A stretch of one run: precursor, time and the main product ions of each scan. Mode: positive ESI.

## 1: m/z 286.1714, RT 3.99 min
158.059 373
159.068 518
172.071 405
174.055 329
175.062 361
176.067 369
183.068 666
184.074 999
186.057 485
198.087 878

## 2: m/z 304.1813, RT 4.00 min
133.047 162
162.052 221
175.060 140
175.115 136
176.072 276
186.059 259
198.082 149
286.178 999
287.186 332
304.183 179

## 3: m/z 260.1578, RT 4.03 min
146.058 107
147.067 137
158.061 80
159.067 511
162.053 157
172.074 129
175.062 999
176.066 182
186.088 180
188.071 169

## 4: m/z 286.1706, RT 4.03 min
158.060 246
159.066 338
162.051 240
172.077 369
175.062 269
183.066 378
184.073 784
186.051 252
198.089 999
199.093 203

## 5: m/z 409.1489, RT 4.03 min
128.981 558
133.016 720
159.112 813
161.072 604
166.044 999
174.031 743
241.037 604
289.094 813
300.049 581
337.896 813

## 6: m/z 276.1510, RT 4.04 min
130.062 115
146.062 105
159.067 323
162.054 140
163.019 93
172.079 143
175.064 999
188.069 353
202.083 105
274.173 871

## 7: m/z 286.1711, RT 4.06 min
158.059 377
159.065 557
172.075 439
175.063 214
184.075 999
186.077 235
188.073 214
198.089 926
199.093 298
240.135 309

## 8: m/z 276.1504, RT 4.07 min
146.061 551
147.064 334
159.067 525
160.041 292
175.063 986
176.066 253
178.051 606
188.071 409
273.196 237
274.180 999

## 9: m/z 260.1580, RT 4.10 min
133.051 30
146.058 160
147.067 260
159.068 50
162.056 32
175.063 999
176.065 173
186.060 37
188.070 247
189.076 52

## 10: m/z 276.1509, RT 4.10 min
146.063 138
159.068 560
160.039 179
162.055 200
172.076 200
175.063 979
188.072 198
200.100 203
202.085 333
274.180 999

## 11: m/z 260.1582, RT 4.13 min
133.053 23
146.059 174
147.067 222
148.069 33
159.065 27
162.053 29
175.063 999
176.065 209
188.070 267
189.074 65

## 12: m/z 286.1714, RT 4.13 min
159.069 815
162.055 261
172.075 265
183.066 329
184.074 999
185.085 451
186.085 404
198.091 689
200.071 244
240.136 254

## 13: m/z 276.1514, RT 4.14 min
159.066 371
160.070 110
162.054 116
172.074 100
175.062 603
186.090 103
188.069 103
200.107 98
202.087 313
274.181 999

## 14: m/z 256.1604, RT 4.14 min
146.060 547
147.064 171
159.067 434
160.072 142
162.052 119
174.056 119
175.062 504
186.055 999
188.068 411
198.094 194

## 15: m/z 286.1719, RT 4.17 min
158.057 278
159.067 999
160.074 218
162.054 397
172.075 428
183.065 289
184.073 557
185.078 279
186.085 500
198.090 974

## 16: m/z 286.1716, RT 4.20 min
158.058 468
159.067 994
162.054 559
172.074 638
183.066 491
184.074 999
185.084 508
186.082 429
198.088 952
199.096 348

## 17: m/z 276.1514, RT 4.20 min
146.061 133
147.067 95
159.066 148
175.061 999
176.068 119
178.050 68
186.089 77
188.068 214
202.085 215
274.182 414

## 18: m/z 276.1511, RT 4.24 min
146.057 146
147.067 82
159.066 88
175.062 999
176.063 127
186.084 80
188.073 258
189.078 121
202.080 365
274.180 674

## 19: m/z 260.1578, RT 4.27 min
146.058 151
147.066 185
175.062 999
176.066 125
186.054 224
187.058 37
188.070 237
189.074 48
202.083 45
258.149 123

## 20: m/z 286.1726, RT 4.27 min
156.078 202
158.058 307
159.067 767
162.054 262
172.074 395
183.067 293
184.075 594
185.079 250
198.090 999
199.094 220

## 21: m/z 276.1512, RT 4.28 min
146.055 154
147.064 163
159.069 127
160.070 175
175.063 999
186.086 125
188.074 124
202.082 169
273.198 119
274.182 607

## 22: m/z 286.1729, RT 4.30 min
158.060 167
159.067 518
162.054 248
172.075 337
183.067 340
184.075 778
185.081 279
198.091 999
199.095 180
240.139 191

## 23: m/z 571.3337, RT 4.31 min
173.075 24
216.105 18
217.109 24
258.174 21
265.829 25
286.179 999
287.184 102
288.192 115
299.133 22
442.051 22

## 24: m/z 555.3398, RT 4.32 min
147.071 113
168.062 124
244.124 128
270.183 999
271.189 268
272.200 279
284.198 151
286.178 792
287.179 219
402.082 128

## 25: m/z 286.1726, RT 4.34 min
158.058 321
159.067 999
162.055 286
172.075 273
175.063 198
183.067 405
184.074 741
185.081 251
186.086 274
198.091 657

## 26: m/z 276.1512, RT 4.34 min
147.067 109
159.068 94
160.070 79
175.063 999
176.066 147
188.070 137
189.069 78
202.085 169
273.206 171
274.185 700

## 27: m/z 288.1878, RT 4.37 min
158.061 164
159.067 999
160.072 148
162.055 289
172.075 243
175.063 174
184.076 265
186.089 330
198.091 213
286.179 764

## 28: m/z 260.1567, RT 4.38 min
146.062 149
147.067 248
148.073 111
175.063 999
176.066 260
186.056 306
187.056 144
188.072 292
189.077 103
258.148 226

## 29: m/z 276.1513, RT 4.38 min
146.053 93
147.069 103
160.070 89
173.079 84
175.062 581
188.069 248
189.076 163
202.084 83
273.203 265
274.186 999

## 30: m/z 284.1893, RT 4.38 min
159.068 395
162.053 163
172.075 267
174.054 187
175.058 357
183.067 620
184.075 762
188.070 251
198.090 999
212.103 155

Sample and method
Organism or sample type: Pseudomonas aeruginosa
Mass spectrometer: microTOF LC
This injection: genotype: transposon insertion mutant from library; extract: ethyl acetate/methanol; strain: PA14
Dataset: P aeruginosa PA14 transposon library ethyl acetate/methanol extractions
